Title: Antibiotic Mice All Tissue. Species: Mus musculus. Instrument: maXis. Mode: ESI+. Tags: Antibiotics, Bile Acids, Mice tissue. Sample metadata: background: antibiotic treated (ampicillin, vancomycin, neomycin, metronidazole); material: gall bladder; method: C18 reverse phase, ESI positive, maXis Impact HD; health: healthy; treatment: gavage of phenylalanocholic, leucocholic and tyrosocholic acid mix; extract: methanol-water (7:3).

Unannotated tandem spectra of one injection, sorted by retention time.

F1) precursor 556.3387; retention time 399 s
ions <- data.frame(mz = c(91.055, 98.982, 100.112, 101.116, 104.104, 105.070, 107.084, 119.085, 131.087, 145.102, 147.119, 155.012, 161.130, 184.079, 198.087, 203.178, 361.272, 362.278),
  intensity = c(0.04, 0.03, 1.00, 0.11, 0.03, 0.02, 0.03, 0.03, 0.04, 0.02, 0.02, 0.05, 0.03, 0.06, 0.23, 0.02, 0.05, 0.02))

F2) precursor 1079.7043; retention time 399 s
ions <- data.frame(mz = c(184.074, 185.075, 198.091, 339.291, 480.308, 496.340, 497.347, 520.339, 521.341, 528.345, 542.318, 544.340, 545.344, 546.357, 547.360, 548.364, 556.341, 568.332),
  intensity = c(0.80, 0.05, 0.05, 0.06, 0.05, 0.02, 0.02, 0.10, 0.04, 0.04, 0.03, 0.25, 0.12, 1.00, 0.29, 0.10, 0.03, 0.03))

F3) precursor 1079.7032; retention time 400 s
ions <- data.frame(mz = c(104.107, 184.074, 185.078, 478.335, 496.340, 497.342, 498.339, 498.357, 518.316, 520.334, 521.744, 528.347, 544.337, 546.356, 547.356, 548.364, 549.367, 570.358),
  intensity = c(0.06, 0.12, 0.02, 0.02, 0.56, 0.18, 0.02, 0.03, 0.02, 0.03, 0.02, 0.02, 0.04, 1.00, 0.36, 0.05, 0.02, 0.02))

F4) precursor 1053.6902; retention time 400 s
ions <- data.frame(mz = c(104.106, 184.073, 478.328, 496.238, 496.341, 497.286, 497.347, 498.351, 518.322, 519.331, 520.338, 522.339, 546.358, 547.346, 547.371, 568.331, 570.351, 571.370),
  intensity = c(0.07, 0.13, 0.02, 0.02, 1.00, 0.02, 0.24, 0.04, 0.06, 0.02, 0.07, 0.02, 0.07, 0.02, 0.02, 0.02, 0.03, 0.03))

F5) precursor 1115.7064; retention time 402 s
ions <- data.frame(mz = c(104.107, 184.074, 185.078, 496.264, 496.340, 497.342, 498.347, 544.349, 546.356, 547.361, 548.367, 568.346, 570.356, 571.364, 572.355, 582.358, 673.457, 1115.702),
  intensity = c(0.09, 0.57, 0.07, 0.04, 1.00, 0.42, 0.08, 0.06, 0.61, 0.21, 0.04, 0.06, 0.53, 0.15, 0.04, 0.03, 0.03, 0.20))

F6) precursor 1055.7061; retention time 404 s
ions <- data.frame(mz = c(184.074, 185.077, 504.344, 520.346, 522.357, 523.361, 524.362, 544.342),
  intensity = c(0.38, 0.02, 0.02, 0.01, 1.00, 0.29, 0.05, 0.03))

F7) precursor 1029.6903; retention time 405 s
ions <- data.frame(mz = c(184.073, 185.081, 186.085, 496.342, 497.350, 504.368, 510.339, 522.273, 522.358, 523.362, 528.331, 544.337, 545.347, 546.356, 547.358, 548.363),
  intensity = c(1.00, 0.05, 0.05, 0.63, 0.19, 0.05, 0.07, 0.05, 0.47, 0.28, 0.06, 0.33, 0.06, 0.36, 0.21, 0.05))

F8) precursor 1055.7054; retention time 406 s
ions <- data.frame(mz = c(104.106, 184.073, 185.075, 339.289, 480.308, 504.345, 520.339, 522.357, 523.361, 524.360, 534.351, 544.336, 545.314, 545.344, 570.361, 571.360, 1043.730, 1044.710),
  intensity = c(0.04, 0.91, 0.06, 0.02, 0.09, 0.02, 0.05, 1.00, 0.29, 0.04, 0.03, 0.12, 0.02, 0.02, 0.02, 0.03, 0.02, 0.01))

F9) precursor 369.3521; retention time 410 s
ions <- data.frame(mz = c(85.028, 95.083, 129.081, 144.102, 162.110, 166.166, 184.075, 211.210, 262.834, 271.922),
  intensity = c(1.00, 0.11, 0.08, 0.11, 0.06, 0.05, 0.05, 0.06, 0.06, 0.06))

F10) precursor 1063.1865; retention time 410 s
ions <- data.frame(mz = c(104.108, 255.034, 522.245, 522.355, 523.359, 524.357, 536.379, 537.383, 544.244, 544.336, 545.270, 545.339, 546.352, 547.351, 625.453, 801.998, 1043.703, 1063.185),
  intensity = c(0.61, 0.05, 0.08, 1.00, 0.26, 0.05, 0.08, 0.04, 0.06, 0.91, 0.05, 0.25, 0.39, 0.09, 0.07, 0.08, 0.08, 0.19))

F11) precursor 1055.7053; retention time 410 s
ions <- data.frame(mz = c(104.106, 184.074, 485.241, 485.262, 504.348, 520.343, 522.357, 523.358, 524.362, 536.365, 537.382, 542.319, 544.339, 545.343, 625.459, 1043.706, 1044.712, 1045.717),
  intensity = c(0.18, 0.15, 0.02, 0.02, 0.03, 0.03, 1.00, 0.30, 0.06, 0.05, 0.03, 0.02, 0.32, 0.11, 0.03, 0.12, 0.05, 0.02))

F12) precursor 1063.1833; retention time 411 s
ions <- data.frame(mz = c(104.108, 184.076, 522.360, 523.360, 524.366, 536.369, 543.302, 544.209, 544.339, 545.341, 546.360, 560.309, 625.461, 647.440, 889.456, 1043.699, 1044.616, 1063.184),
  intensity = c(0.31, 0.04, 0.74, 0.21, 0.05, 0.06, 0.03, 0.05, 1.00, 0.29, 0.11, 0.06, 0.05, 0.09, 0.03, 0.06, 0.05, 0.23))

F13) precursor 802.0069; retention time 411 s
ions <- data.frame(mz = c(104.107, 105.111, 184.075, 504.348, 522.356, 523.358, 541.209, 541.330, 544.341, 551.811, 802.008),
  intensity = c(1.00, 0.16, 0.07, 0.07, 0.10, 0.08, 0.03, 0.06, 0.11, 0.03, 0.10))

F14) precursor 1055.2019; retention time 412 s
ions <- data.frame(mz = c(480.305, 504.338, 520.342, 522.267, 522.356, 523.360, 524.364, 525.380, 544.334, 545.342, 546.350, 626.434, 1041.652, 1043.583, 1043.710, 1044.695, 1045.706, 1046.726),
  intensity = c(0.03, 0.02, 0.02, 0.03, 1.00, 0.28, 0.05, 0.02, 0.08, 0.02, 0.02, 0.02, 0.02, 0.02, 0.17, 0.06, 0.03, 0.02))

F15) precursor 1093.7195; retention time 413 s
ions <- data.frame(mz = c(104.108, 184.073, 462.268, 504.350, 522.356, 523.359, 524.362, 544.344, 545.339, 568.340, 569.349, 570.352, 571.355, 572.372, 573.359, 1090.717, 1091.704, 1093.715),
  intensity = c(0.27, 0.65, 0.06, 0.06, 1.00, 0.39, 0.06, 0.23, 0.06, 0.30, 0.13, 0.08, 0.06, 0.19, 0.08, 0.10, 0.08, 0.17))

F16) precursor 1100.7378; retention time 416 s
ions <- data.frame(mz = c(104.107, 184.073, 185.071, 504.334, 505.353, 518.323, 519.331, 520.343, 521.345, 522.222, 522.283, 522.356, 523.360, 524.359, 532.342, 544.341, 570.358, 572.368),
  intensity = c(0.04, 0.23, 0.02, 0.02, 0.03, 0.03, 0.02, 0.20, 0.06, 0.02, 0.05, 1.00, 0.28, 0.05, 0.02, 0.04, 0.02, 0.02))

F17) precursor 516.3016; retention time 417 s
ions <- data.frame(mz = c(86.097, 104.109, 124.999, 126.021, 162.111, 184.074, 185.076, 185.131, 199.149, 208.064, 209.132, 227.143, 227.182, 319.241, 337.251, 338.256, 459.246, 462.264),
  intensity = c(0.04, 0.11, 0.07, 0.13, 0.03, 1.00, 0.03, 0.04, 0.03, 0.07, 0.04, 0.04, 0.04, 0.05, 0.11, 0.04, 0.04, 0.06))

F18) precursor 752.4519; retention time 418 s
ions <- data.frame(mz = c(109.066, 110.999, 165.089, 166.095, 179.050, 184.075, 185.080, 199.184, 215.137, 233.066, 245.044, 308.093, 309.087, 312.020, 375.010, 420.253, 675.485, 709.495),
  intensity = c(0.05, 0.05, 0.22, 0.05, 0.42, 1.00, 0.16, 0.05, 0.04, 0.06, 0.05, 0.82, 0.07, 0.05, 0.04, 0.04, 0.07, 0.04))

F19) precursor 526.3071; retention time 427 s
ions <- data.frame(mz = c(98.985, 99.118, 100.990, 104.108, 107.085, 125.000, 169.096, 184.073, 185.078, 185.137, 186.076, 199.148, 313.216, 315.156, 341.277, 349.180, 368.207, 385.272),
  intensity = c(0.04, 0.03, 0.03, 0.14, 0.05, 0.07, 0.02, 1.00, 0.26, 0.04, 0.11, 0.03, 0.02, 0.02, 0.03, 0.02, 0.03, 0.04))

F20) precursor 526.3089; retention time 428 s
ions <- data.frame(mz = c(88.101, 104.107, 109.099, 125.000, 133.104, 172.018, 177.128, 180.944, 184.074, 185.075, 186.076, 199.108, 258.111, 339.292, 341.305, 343.318, 358.206, 523.358),
  intensity = c(0.03, 0.09, 0.04, 0.11, 0.07, 0.03, 0.03, 0.03, 1.00, 0.24, 0.13, 0.03, 0.03, 0.06, 0.10, 0.03, 0.03, 0.14))

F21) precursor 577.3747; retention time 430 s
ions <- data.frame(mz = c(137.060, 138.063, 151.076, 161.060, 163.076, 177.091, 178.097, 184.075, 191.106, 201.092, 202.062, 203.070, 233.083, 234.086, 259.062, 277.071, 385.350, 466.342),
  intensity = c(1.00, 0.08, 0.09, 0.42, 0.18, 0.53, 0.08, 0.09, 0.35, 0.06, 0.09, 0.30, 0.15, 0.06, 0.11, 0.12, 0.10, 0.21))

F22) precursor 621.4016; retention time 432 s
ions <- data.frame(mz = c(125.992, 141.019, 165.091, 184.076, 269.939, 309.124, 321.121, 331.957, 351.958, 393.962, 413.976, 415.980, 455.991, 475.998, 477.992, 540.010, 541.014, 558.019),
  intensity = c(0.07, 0.06, 0.30, 0.21, 0.07, 0.19, 0.06, 0.17, 0.07, 0.11, 0.18, 0.18, 0.17, 0.22, 0.35, 1.00, 0.11, 0.31))

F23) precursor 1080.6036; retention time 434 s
ions <- data.frame(mz = c(119.093, 299.147, 300.138, 313.156, 314.153, 315.165, 341.304, 465.314, 482.317, 483.329, 544.329, 547.358, 558.298, 598.297, 599.293, 600.268, 600.297, 920.679),
  intensity = c(0.03, 0.03, 0.06, 1.00, 0.22, 0.09, 0.11, 0.03, 0.13, 0.04, 0.03, 0.03, 0.03, 0.03, 0.25, 0.04, 0.05, 0.03))

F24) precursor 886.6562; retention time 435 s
ions <- data.frame(mz = c(184.072, 198.045, 216.062, 310.314, 341.305, 342.307, 343.309, 351.303, 369.315, 421.268, 427.317, 464.315, 465.320, 482.326, 483.213, 483.331, 484.339, 627.540),
  intensity = c(0.03, 0.02, 0.05, 0.03, 0.58, 0.12, 0.04, 0.02, 0.07, 0.04, 0.08, 0.19, 0.09, 1.00, 0.03, 0.25, 0.06, 0.05))

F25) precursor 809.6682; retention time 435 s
ions <- data.frame(mz = c(113.097, 163.149, 175.149, 184.074, 185.079, 187.149, 189.165, 201.166, 215.180, 227.181, 241.194, 351.306, 352.309, 369.316, 370.320, 371.325, 387.326, 388.332),
  intensity = c(0.06, 0.02, 0.02, 0.40, 0.03, 0.02, 0.03, 0.05, 0.03, 0.02, 0.04, 0.51, 0.14, 1.00, 0.27, 0.03, 0.10, 0.03))

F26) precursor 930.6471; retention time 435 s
ions <- data.frame(mz = c(106.050, 155.010, 184.073, 185.076, 341.262, 341.305, 342.311, 421.270, 506.359, 508.304, 509.303, 522.357, 523.358, 524.372, 525.376, 526.317, 526.381, 527.312),
  intensity = c(0.05, 0.02, 1.00, 0.06, 0.03, 0.20, 0.07, 0.10, 0.03, 0.05, 0.02, 0.07, 0.03, 0.67, 0.22, 0.17, 0.04, 0.04))

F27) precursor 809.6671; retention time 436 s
ions <- data.frame(mz = c(113.094, 137.134, 161.134, 175.152, 184.073, 185.075, 201.160, 215.175, 269.224, 281.222, 351.304, 352.308, 369.314, 370.318, 371.318, 387.321, 806.566, 807.585),
  intensity = c(0.03, 0.01, 0.02, 0.02, 1.00, 0.05, 0.02, 0.02, 0.01, 0.01, 0.16, 0.04, 0.28, 0.09, 0.02, 0.03, 0.03, 0.02))

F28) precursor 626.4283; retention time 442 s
ions <- data.frame(mz = c(141.018, 151.076, 152.075, 159.033, 165.092, 175.073, 176.081, 177.092, 184.075, 191.107, 205.124, 291.083, 293.099, 415.363, 480.366, 481.362, 623.036, 624.030),
  intensity = c(0.10, 1.00, 0.08, 0.06, 0.07, 0.17, 0.05, 0.08, 0.47, 0.41, 0.07, 0.08, 0.04, 0.06, 0.09, 0.05, 0.28, 0.14))

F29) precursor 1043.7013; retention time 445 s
ions <- data.frame(mz = c(104.109, 184.073, 506.369, 507.374, 520.343, 521.349, 522.347, 524.252, 524.294, 524.372, 525.369, 526.332, 526.398, 538.389, 546.357, 547.353, 627.461, 1043.699),
  intensity = c(0.12, 0.19, 0.02, 0.02, 0.18, 0.03, 0.08, 0.02, 0.04, 1.00, 0.19, 0.02, 0.02, 0.05, 0.05, 0.04, 0.03, 0.03))

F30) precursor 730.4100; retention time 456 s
ions <- data.frame(mz = c(179.048, 184.074, 185.075, 264.274, 293.183, 308.093, 309.090, 311.192, 312.178, 329.202, 349.202, 351.253, 367.220, 368.216, 385.235, 402.264, 403.189, 586.544),
  intensity = c(0.13, 1.00, 0.03, 0.02, 0.03, 0.17, 0.03, 0.07, 0.02, 0.05, 0.03, 0.05, 0.10, 0.04, 0.03, 0.02, 0.03, 0.03))

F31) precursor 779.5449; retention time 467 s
ions <- data.frame(mz = c(184.074, 401.267, 402.271, 403.274),
  intensity = c(0.14, 1.00, 0.28, 0.03))

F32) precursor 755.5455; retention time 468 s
ions <- data.frame(mz = c(184.074, 185.078, 203.180, 377.268, 378.273, 401.268, 402.274, 403.275, 613.562),
  intensity = c(1.00, 0.02, 0.02, 0.15, 0.03, 0.60, 0.12, 0.02, 0.02))

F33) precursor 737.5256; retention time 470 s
ions <- data.frame(mz = c(151.149, 184.072, 245.225, 263.236, 264.240, 335.168, 336.174, 337.275, 355.284, 377.267, 378.271, 379.274, 380.277, 409.205, 410.204, 411.205, 412.210, 413.219),
  intensity = c(0.12, 0.10, 0.37, 0.68, 0.15, 0.21, 0.09, 0.33, 0.09, 0.39, 0.73, 0.56, 0.17, 1.00, 0.22, 0.23, 0.10, 0.09))

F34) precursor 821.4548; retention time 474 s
ions <- data.frame(mz = c(146.983, 171.017, 184.074, 297.121, 313.266, 389.270, 463.261, 469.330, 580.229, 581.245, 582.229, 785.360, 785.427, 786.432, 787.448, 788.439, 803.431, 819.584),
  intensity = c(0.05, 0.05, 1.00, 0.06, 0.05, 0.05, 0.06, 0.07, 0.12, 0.19, 0.08, 0.08, 0.63, 0.40, 0.13, 0.05, 0.09, 0.05))

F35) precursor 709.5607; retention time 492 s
ions <- data.frame(mz = c(184.074, 185.077, 353.268, 354.270, 355.273, 377.272, 378.269, 379.284, 380.287, 381.291),
  intensity = c(0.05, 0.02, 1.00, 0.26, 0.04, 0.08, 0.03, 0.74, 0.19, 0.03))

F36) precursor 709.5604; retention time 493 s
ions <- data.frame(mz = c(184.076, 353.267, 354.221, 354.271, 355.275, 377.266, 379.283, 380.289, 381.291),
  intensity = c(0.03, 1.00, 0.01, 0.22, 0.02, 0.01, 0.80, 0.15, 0.03))

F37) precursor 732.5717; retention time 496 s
ions <- data.frame(mz = c(184.074, 357.306, 377.274, 379.283, 380.287),
  intensity = c(0.22, 0.01, 0.04, 1.00, 0.11))

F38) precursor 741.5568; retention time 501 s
ions <- data.frame(mz = c(184.073, 245.031, 265.250, 283.267, 339.287, 340.293, 355.204, 379.283, 380.286, 381.288, 382.293, 385.184, 388.283, 411.220, 413.219, 415.216, 600.527, 703.586),
  intensity = c(0.57, 0.08, 0.28, 0.06, 0.07, 0.09, 0.08, 0.54, 1.00, 0.69, 0.18, 0.07, 0.11, 0.22, 0.19, 0.11, 0.09, 0.06))

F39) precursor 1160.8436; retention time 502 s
ions <- data.frame(mz = c(146.979, 184.075, 413.219, 415.161, 780.560, 782.546, 804.446, 804.556, 805.557, 806.564, 807.526, 807.547, 808.567),
  intensity = c(0.04, 0.08, 0.04, 0.03, 0.05, 0.04, 0.04, 1.00, 0.68, 0.28, 0.04, 0.05, 0.03))

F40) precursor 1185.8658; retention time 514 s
ions <- data.frame(mz = c(145.049, 184.074, 780.590, 781.505, 782.563, 783.502, 783.568, 784.574, 785.569, 804.545, 805.552, 832.544),
  intensity = c(0.07, 1.00, 0.06, 0.05, 0.96, 0.10, 0.34, 0.20, 0.11, 0.18, 0.15, 0.11))

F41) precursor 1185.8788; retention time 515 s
ions <- data.frame(mz = c(86.091, 146.983, 184.074, 185.074, 401.373, 701.241, 780.571, 781.547, 782.475, 782.573, 783.440, 783.583, 784.580, 785.602, 804.545, 805.573),
  intensity = c(0.02, 0.02, 0.96, 0.05, 0.02, 0.02, 0.05, 0.06, 0.04, 1.00, 0.02, 0.52, 0.14, 0.05, 0.03, 0.04))

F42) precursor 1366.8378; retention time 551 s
ions <- data.frame(mz = c(184.071, 778.561, 780.549, 781.564, 782.390, 782.572, 783.579, 784.586, 785.579, 853.427),
  intensity = c(0.36, 0.05, 0.09, 0.05, 0.05, 1.00, 0.44, 0.16, 0.09, 0.05))

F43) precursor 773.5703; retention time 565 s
ions <- data.frame(mz = c(109.099, 164.013, 175.147, 184.075, 185.076, 189.166, 203.176, 268.273, 269.078, 294.314, 341.304, 342.310, 343.310, 385.283, 627.532, 628.535, 629.549, 630.547),
  intensity = c(0.02, 0.02, 0.02, 1.00, 0.07, 0.02, 0.03, 0.02, 0.02, 0.02, 0.08, 0.08, 0.03, 0.06, 0.04, 0.15, 0.11, 0.07))

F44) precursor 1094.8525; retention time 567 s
ions <- data.frame(mz = c(267.131, 299.064, 341.299, 496.299, 496.359, 497.362, 498.357, 627.534, 1090.838, 1092.852, 1094.855),
  intensity = c(0.03, 0.03, 0.03, 0.08, 1.00, 0.34, 0.10, 0.05, 0.04, 0.09, 0.39))

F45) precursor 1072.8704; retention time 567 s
ions <- data.frame(mz = c(148.978, 299.141, 355.062, 371.101, 478.357, 496.285, 496.357, 497.361, 498.360, 499.366, 577.519, 589.125, 600.439, 1070.824, 1072.879),
  intensity = c(0.05, 0.04, 0.06, 0.15, 0.05, 0.10, 1.00, 0.32, 0.07, 0.06, 0.05, 0.05, 0.04, 0.05, 0.62))

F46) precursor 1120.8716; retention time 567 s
ions <- data.frame(mz = c(339.287, 496.272, 496.361, 497.366, 498.364, 499.352, 754.520, 1120.878),
  intensity = c(0.04, 0.05, 1.00, 0.27, 0.10, 0.04, 0.03, 0.46))

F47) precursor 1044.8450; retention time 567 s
ions <- data.frame(mz = c(184.076, 299.140, 496.362, 497.366, 498.336, 498.375, 549.499, 578.543, 1044.832),
  intensity = c(0.12, 0.04, 1.00, 0.14, 0.04, 0.07, 0.04, 0.05, 0.22))

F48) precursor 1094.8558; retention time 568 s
ions <- data.frame(mz = c(496.244, 496.360, 497.296, 497.362, 498.363, 499.369, 599.498, 623.041, 627.525, 628.528, 1090.820, 1091.837, 1092.713, 1092.853, 1094.859),
  intensity = c(0.01, 1.00, 0.02, 0.30, 0.07, 0.02, 0.01, 0.01, 0.01, 0.01, 0.03, 0.02, 0.01, 0.09, 0.56))

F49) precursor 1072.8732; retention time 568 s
ions <- data.frame(mz = c(166.991, 240.094, 355.103, 371.105, 372.098, 429.082, 496.359, 497.359, 498.361, 577.530, 898.167, 1070.849, 1072.866),
  intensity = c(0.02, 0.02, 0.02, 0.03, 0.02, 0.01, 1.00, 0.29, 0.13, 0.02, 0.02, 0.05, 0.56))

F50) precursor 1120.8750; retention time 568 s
ions <- data.frame(mz = c(282.282, 430.099, 437.298, 496.269, 496.357, 497.358, 498.316, 498.366, 499.349, 612.262, 626.525, 1118.814, 1120.872),
  intensity = c(0.02, 0.02, 0.02, 0.03, 1.00, 0.25, 0.03, 0.08, 0.01, 0.01, 0.01, 0.01, 0.49))

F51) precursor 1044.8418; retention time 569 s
ions <- data.frame(mz = c(496.310, 496.359, 497.362, 498.273, 498.357, 499.352, 549.493, 1044.839),
  intensity = c(0.05, 1.00, 0.32, 0.02, 0.10, 0.03, 0.02, 0.34))

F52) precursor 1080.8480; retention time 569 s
ions <- data.frame(mz = c(129.061, 339.292, 341.302, 342.248, 342.304, 454.309, 496.358, 497.364, 623.496, 624.516, 625.503, 626.513, 627.436, 627.536, 628.543, 629.527, 630.538, 1078.803),
  intensity = c(0.03, 0.07, 0.08, 0.04, 0.05, 0.05, 0.17, 0.07, 0.07, 0.04, 0.17, 0.09, 0.05, 1.00, 0.26, 0.04, 0.04, 0.05))

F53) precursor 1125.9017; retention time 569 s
ions <- data.frame(mz = c(437.261, 496.358, 497.357, 498.365, 499.373, 1120.773, 1120.891, 1121.726, 1121.869, 1122.640, 1122.879, 1123.023, 1123.883, 1125.909),
  intensity = c(0.02, 1.00, 0.43, 0.12, 0.05, 0.03, 0.02, 0.02, 0.26, 0.03, 0.51, 0.02, 0.29, 0.08))

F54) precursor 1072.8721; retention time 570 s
ions <- data.frame(mz = c(355.061, 356.066, 371.099, 445.114, 496.362, 497.362, 498.356, 499.367, 577.504, 623.501, 1070.862, 1072.872),
  intensity = c(0.02, 0.02, 0.04, 0.02, 1.00, 0.30, 0.07, 0.02, 0.02, 0.03, 0.06, 0.60))

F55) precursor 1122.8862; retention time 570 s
ions <- data.frame(mz = c(305.175, 346.098, 479.360, 495.748, 496.280, 496.358, 497.310, 497.362, 498.364, 627.538, 651.552, 1105.879, 1118.905, 1119.870, 1120.776, 1120.872, 1122.876),
  intensity = c(0.02, 0.02, 0.02, 0.02, 0.03, 1.00, 0.03, 0.31, 0.06, 0.02, 0.02, 0.02, 0.02, 0.03, 0.05, 0.54, 0.41))

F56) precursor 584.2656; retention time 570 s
ions <- data.frame(mz = c(151.079, 212.133, 227.114, 239.116, 254.143, 283.267, 286.132, 299.059, 299.140, 300.140, 301.161, 354.944, 393.984, 468.245, 558.022, 559.022, 584.264),
  intensity = c(0.03, 0.02, 0.04, 0.06, 0.03, 0.02, 0.27, 0.03, 1.00, 0.14, 0.02, 0.03, 0.02, 0.03, 0.04, 0.02, 0.04))

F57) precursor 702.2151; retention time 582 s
ions <- data.frame(mz = c(184.074, 223.065, 225.043, 281.049, 285.009, 287.007, 297.086, 299.063, 300.064, 355.072, 356.070, 357.067, 359.028, 360.026, 361.030, 371.101, 429.088, 430.091),
  intensity = c(0.71, 0.56, 0.14, 0.15, 0.45, 0.16, 0.23, 0.63, 0.16, 1.00, 0.43, 0.26, 0.83, 0.15, 0.22, 0.22, 0.33, 0.23))

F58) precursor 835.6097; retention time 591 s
ions <- data.frame(mz = c(184.075, 185.072, 185.111, 186.076, 208.000, 284.002, 285.005, 385.287, 606.528, 649.508, 651.538, 832.570),
  intensity = c(1.00, 0.06, 0.04, 0.06, 0.14, 0.13, 0.05, 0.05, 0.04, 0.04, 0.10, 0.05))

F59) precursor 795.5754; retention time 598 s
ions <- data.frame(mz = c(95.085, 104.108, 120.968, 121.108, 158.103, 164.006, 184.074, 185.075, 385.280, 605.553, 607.554, 650.545, 651.550, 653.548, 654.559, 655.572, 656.559, 748.524),
  intensity = c(0.11, 0.06, 0.07, 0.06, 0.06, 0.08, 1.00, 0.12, 0.06, 0.09, 0.07, 0.07, 0.18, 0.17, 0.07, 0.22, 0.06, 0.06))

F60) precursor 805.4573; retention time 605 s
ions <- data.frame(mz = c(86.092, 179.988, 184.072, 185.076, 299.138, 489.294, 526.311, 787.422, 803.526),
  intensity = c(0.02, 0.02, 1.00, 0.03, 0.09, 0.02, 0.02, 0.02, 0.03))

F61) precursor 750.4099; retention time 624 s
ions <- data.frame(mz = c(93.065, 105.065, 135.118, 148.995, 184.072, 266.293, 279.268, 364.264, 385.274, 386.287, 389.305, 480.275, 709.382, 710.384, 711.288, 711.384, 712.382, 713.395),
  intensity = c(0.03, 0.04, 0.06, 0.06, 0.22, 0.07, 0.06, 0.11, 0.07, 0.08, 0.14, 0.05, 1.00, 0.54, 0.04, 0.55, 0.20, 0.05))

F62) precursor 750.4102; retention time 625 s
ions <- data.frame(mz = c(93.072, 98.105, 121.087, 146.984, 164.005, 174.150, 184.071, 385.280, 389.222, 389.302, 709.379, 710.285, 710.390, 710.497, 711.304, 711.381, 712.390, 713.398),
  intensity = c(0.06, 0.05, 0.03, 0.07, 0.03, 0.04, 0.17, 0.08, 0.04, 0.19, 1.00, 0.04, 0.46, 0.04, 0.04, 0.48, 0.17, 0.03))

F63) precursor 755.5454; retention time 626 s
ions <- data.frame(mz = c(86.096, 94.058, 95.086, 146.982, 184.039, 184.073, 185.071, 198.140, 389.301, 462.272, 550.492, 589.279, 614.573, 695.471, 710.370, 711.383, 712.383, 713.394),
  intensity = c(0.06, 0.02, 0.02, 0.15, 0.03, 1.00, 0.04, 0.02, 0.06, 0.03, 0.02, 0.02, 0.03, 0.03, 0.07, 0.24, 0.30, 0.10))

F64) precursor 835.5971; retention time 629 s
ions <- data.frame(mz = c(86.094, 118.090, 128.036, 184.074, 185.077, 186.078, 207.995, 268.001, 283.996, 313.288, 650.534, 651.529),
  intensity = c(0.06, 0.08, 0.05, 1.00, 0.13, 0.05, 0.06, 0.06, 0.20, 0.05, 0.05, 0.05))

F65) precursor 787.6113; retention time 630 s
ions <- data.frame(mz = c(97.099, 120.969, 125.001, 146.983, 164.010, 184.073, 185.077, 186.079, 277.165, 578.514, 605.557, 628.533, 647.497, 649.529, 709.396, 746.496, 747.497, 784.569),
  intensity = c(0.03, 0.04, 0.02, 0.05, 0.13, 1.00, 0.15, 0.04, 0.03, 0.02, 0.03, 0.02, 0.03, 0.05, 0.02, 0.04, 0.04, 0.04))

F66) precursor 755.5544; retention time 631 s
ions <- data.frame(mz = c(95.082, 146.984, 184.072, 284.288, 364.272, 389.304, 390.316, 571.476, 614.547, 695.438, 709.413, 710.383, 711.269, 711.384, 712.389, 713.347, 713.392, 714.402),
  intensity = c(0.03, 0.08, 0.98, 0.04, 0.03, 0.07, 0.05, 0.03, 0.03, 0.05, 0.03, 0.11, 0.04, 1.00, 0.57, 0.03, 0.14, 0.04))

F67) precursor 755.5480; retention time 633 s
ions <- data.frame(mz = c(146.979, 184.073, 185.073, 221.085, 278.218, 389.310, 390.310, 462.269, 571.465, 573.488, 613.564, 697.467, 709.388, 710.394, 711.382, 712.384, 713.374, 714.372),
  intensity = c(0.06, 1.00, 0.02, 0.04, 0.02, 0.05, 0.04, 0.02, 0.03, 0.03, 0.03, 0.02, 0.02, 0.09, 0.71, 0.41, 0.09, 0.03))

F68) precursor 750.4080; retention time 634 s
ions <- data.frame(mz = c(145.092, 146.978, 184.076, 364.264, 385.288, 386.289, 389.309, 709.388, 710.391, 711.192, 711.393, 712.400, 713.327, 713.399, 750.418),
  intensity = c(0.02, 0.02, 0.05, 0.01, 0.01, 0.01, 0.04, 1.00, 0.39, 0.01, 0.50, 0.13, 0.01, 0.03, 0.01))

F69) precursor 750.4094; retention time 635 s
ions <- data.frame(mz = c(146.981, 184.075, 185.081, 279.264, 385.282, 389.300, 695.467, 709.282, 709.385, 710.239, 710.387, 711.383, 712.390, 713.394),
  intensity = c(0.02, 0.02, 0.01, 0.01, 0.01, 0.02, 0.01, 0.03, 1.00, 0.01, 0.41, 0.50, 0.14, 0.02))

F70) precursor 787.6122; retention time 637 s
ions <- data.frame(mz = c(120.966, 146.984, 149.087, 164.009, 184.074, 185.079, 186.074, 463.211, 603.510, 625.529, 648.509, 649.437, 649.517, 650.524, 709.383, 745.498, 747.490, 748.486),
  intensity = c(0.05, 0.05, 0.02, 0.19, 1.00, 0.15, 0.05, 0.03, 0.02, 0.04, 0.02, 0.03, 0.07, 0.04, 0.03, 0.04, 0.07, 0.04))

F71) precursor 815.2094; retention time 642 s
ions <- data.frame(mz = c(133.098, 167.054, 184.075, 185.079, 203.176, 207.999, 225.030, 239.098, 285.012, 299.064, 300.059, 355.068, 356.082, 359.029, 415.041, 429.086, 627.536, 813.524),
  intensity = c(0.04, 0.07, 1.00, 0.21, 0.05, 0.07, 0.06, 0.09, 0.05, 0.25, 0.08, 0.31, 0.09, 0.10, 0.06, 0.05, 0.11, 0.05))

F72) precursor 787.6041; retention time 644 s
ions <- data.frame(mz = c(86.095, 120.967, 125.003, 164.008, 184.033, 184.074, 185.077, 443.261, 463.223, 605.571, 618.523, 627.543, 628.527, 645.474, 649.512, 744.454, 747.499, 784.570),
  intensity = c(0.05, 0.09, 0.04, 0.23, 0.04, 1.00, 0.14, 0.04, 0.03, 0.05, 0.04, 0.03, 0.04, 0.04, 0.07, 0.04, 0.12, 0.10))

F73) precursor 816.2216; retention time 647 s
ions <- data.frame(mz = c(142.900, 146.968, 167.059, 184.074, 185.078, 208.001, 219.978, 281.053, 302.008, 358.920, 360.033, 627.541, 631.402, 812.537, 813.526),
  intensity = c(0.05, 0.05, 0.12, 1.00, 0.10, 0.09, 0.06, 0.06, 0.07, 0.05, 0.05, 0.11, 0.06, 0.11, 0.08))

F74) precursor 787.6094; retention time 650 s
ions <- data.frame(mz = c(119.083, 120.967, 124.087, 163.989, 164.012, 184.073, 185.076, 186.082, 196.864, 341.311, 463.222, 605.560, 609.406, 617.508, 627.532, 649.517, 650.531, 746.383),
  intensity = c(0.03, 0.06, 0.04, 0.06, 0.14, 1.00, 0.15, 0.06, 0.06, 0.06, 0.04, 0.03, 0.04, 0.09, 0.09, 0.10, 0.07, 0.04))
